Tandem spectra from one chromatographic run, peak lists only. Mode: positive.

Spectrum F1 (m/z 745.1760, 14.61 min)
S, above 30% of base peak:
745.176
M, 5-30%:
496.822
W, below 5%:
197.105 371.245 380.739 389.251 447.284 467.299 496.321 505.330 506.345 525.347 563.383 583.890 670.959 679.445 737.508 742.983

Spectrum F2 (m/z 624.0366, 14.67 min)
S, above 30% of base peak:
622.029
M, 5-30%:
540.006
W, below 5%:
393.972 455.986 475.996 477.988 558.015 624.031

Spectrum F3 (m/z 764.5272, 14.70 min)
S, above 30% of base peak:
744.844 745.171 764.521
M, 5-30%:
175.131 249.914 369.112 417.908 438.282 447.304 505.322 519.358 613.334 705.303 712.706 737.302 745.512 745.841 760.887

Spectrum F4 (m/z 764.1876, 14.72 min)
S, above 30% of base peak:
744.840 764.189
M, 5-30%:
166.126 380.749 400.278 483.305 525.839 635.955 641.412 706.486 721.724 722.227 739.838 740.504 745.500 747.491 751.703 762.032

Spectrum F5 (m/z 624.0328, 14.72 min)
S, above 30% of base peak:
622.029
M, 5-30%:
540.004
W, below 5%:
331.950 393.971 413.975 415.974 455.983 475.998 477.990 541.005 558.014 624.031

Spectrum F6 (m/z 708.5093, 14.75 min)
S, above 30% of base peak:
495.263 551.325 607.390 608.394 663.449 664.455 706.479 706.822
M, 5-30%:
439.207 496.269 497.264 552.334 553.335 609.402 665.459 666.444 706.147 706.234

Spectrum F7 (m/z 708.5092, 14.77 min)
S, above 30% of base peak:
495.264 496.268 551.329 552.328 607.390 608.385 663.450 664.462 706.136 706.478
M, 5-30%:
383.141 439.201 440.210 665.455 705.118 705.488 706.811 706.971

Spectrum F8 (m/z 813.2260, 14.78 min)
S, above 30% of base peak:
813.223
M, 5-30%:
238.811 281.842 309.169 475.050 511.836 596.832 640.410 721.687 721.981 723.212 751.294 756.091 765.990 788.243 795.041 800.525 809.551

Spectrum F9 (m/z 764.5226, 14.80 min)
S, above 30% of base peak:
764.523
M, 5-30%:
409.257 438.289 438.792 496.341 554.356 583.399 679.480 746.988
W, below 5%:
117.088 157.099 186.122 505.347 525.339 706.150 706.478 744.845 745.186

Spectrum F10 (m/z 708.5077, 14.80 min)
S, above 30% of base peak:
495.264 496.263 551.325 552.331 607.383 663.452 664.459 706.144 706.483 706.818
M, 5-30%:
439.201 608.396 630.731 665.463 681.138 688.204 706.720 706.996

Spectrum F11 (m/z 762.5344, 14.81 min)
S, above 30% of base peak:
117.091 351.727 380.755 389.252 409.769 438.282 438.781 439.302 524.338 525.353 554.879 583.392 706.485 747.502 758.756 759.520 759.849 760.188

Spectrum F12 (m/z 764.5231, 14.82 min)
S, above 30% of base peak:
764.522
M, 5-30%:
186.121 351.218 380.245 380.742 409.263 438.285 447.295 525.848 554.386 621.425 706.132 745.165 761.774 762.239 762.859
W, below 5%:
525.348 727.967

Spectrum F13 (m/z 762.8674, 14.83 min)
S, above 30% of base peak:
157.099 215.142 248.158 389.242 438.287 447.296 467.312 496.322 522.665 525.365 573.365 583.394 679.453 706.142 721.735 745.159 759.504 759.862

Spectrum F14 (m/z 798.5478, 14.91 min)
S, above 30% of base peak:
798.545
M, 5-30%:
235.159 351.718 407.759 438.286 460.305 467.303 472.784 589.687 601.406 688.121 702.126 728.983 739.682 745.184 774.497 779.879 783.133

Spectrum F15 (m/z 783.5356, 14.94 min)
S, above 30% of base peak:
764.193 783.533
M, 5-30%:
351.244 373.272 409.268 437.312 445.991 467.799 525.849 533.009 545.858 612.428 620.086 665.943 669.440 729.864 779.057 780.312

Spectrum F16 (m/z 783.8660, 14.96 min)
S, above 30% of base peak:
783.869
M, 5-30%:
157.104 157.134 302.210 512.816 571.717 670.789 725.474 726.167 726.481 764.180 764.527 764.858 767.534 769.260 771.476 781.522 782.296

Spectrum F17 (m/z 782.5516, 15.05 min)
S, above 30% of base peak:
117.089 156.081 389.252 429.791 438.288 447.289 518.348 554.882 612.908 650.426 725.830 764.521 765.528 779.193 779.528 779.878 780.101 780.279

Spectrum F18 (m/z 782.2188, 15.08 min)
S, above 30% of base peak:
233.172 380.249 401.251 402.264 418.250 438.288 467.305 505.328 528.346 611.739 705.705 722.511 748.739 779.199 779.544 780.265
M, 5-30%:
759.494 779.828

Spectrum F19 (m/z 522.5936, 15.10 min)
S, above 30% of base peak:
522.596
M, 5-30%:
184.886 184.978 190.907 191.025 223.095 258.833 266.077 284.910 285.125 308.949 323.701 353.115 356.045 356.098 386.190 390.032 519.331

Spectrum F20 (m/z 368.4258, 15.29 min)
S, above 30% of base peak:
368.424
M, 5-30%:
123.120 136.054 138.992 147.000 180.157 181.994 211.908 256.913 257.139 267.137 268.254 299.122 321.128 324.324 349.211 351.393 353.239

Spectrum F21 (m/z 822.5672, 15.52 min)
S, above 30% of base peak:
822.571
M, 5-30%:
173.153 284.175 329.246 351.225 409.255 409.755 468.311 505.353 553.389 603.033 657.414 680.930 742.087 779.773 803.565 808.057 820.916

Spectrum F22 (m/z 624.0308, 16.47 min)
S, above 30% of base peak:
622.029
M, 5-30%:
540.004
W, below 5%:
393.970 413.975 415.972 475.992 477.989 541.009 558.015 624.030

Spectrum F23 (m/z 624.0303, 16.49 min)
S, above 30% of base peak:
622.029
M, 5-30%:
540.003
W, below 5%:
393.969 413.974 415.971 455.986 475.994 477.988 558.015 624.031

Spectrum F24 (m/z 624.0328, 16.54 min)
S, above 30% of base peak:
622.029
M, 5-30%:
477.989 540.005
W, below 5%:
393.970 415.971 455.988 475.992 558.016 624.030

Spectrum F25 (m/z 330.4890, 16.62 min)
S, above 30% of base peak:
172.862 190.870 208.881 226.892 246.859
M, 5-30%:
128.874 174.873 180.886 184.882 186.866 200.867 201.866 202.874 204.873 218.863 222.887 264.873 266.870

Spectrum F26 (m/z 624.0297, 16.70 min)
S, above 30% of base peak:
622.028
M, 5-30%:
540.004
W, below 5%:
393.969 455.984 475.992 477.988 558.015 624.033

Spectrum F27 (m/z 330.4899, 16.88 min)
S, above 30% of base peak:
172.861 190.869 200.867 208.880 246.860 264.872
M, 5-30%:
114.956 128.871 156.868 191.903 202.874 206.896 218.868 219.878 226.889 236.879 265.881 282.882

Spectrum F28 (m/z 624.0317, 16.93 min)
S, above 30% of base peak:
622.028
M, 5-30%:
477.988 540.004
W, below 5%:
393.968 415.970 455.988 475.991 558.016 624.030

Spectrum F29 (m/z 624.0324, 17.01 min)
S, above 30% of base peak:
622.030
M, 5-30%:
477.989 540.006
W, below 5%:
393.970 455.986 475.994 558.016 624.034

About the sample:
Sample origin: Homo sapiens
Instrument: maXis
Study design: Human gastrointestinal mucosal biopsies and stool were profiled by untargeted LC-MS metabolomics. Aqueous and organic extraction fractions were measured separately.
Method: aqueous extract, maXis
Material: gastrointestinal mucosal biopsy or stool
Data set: Human dataset
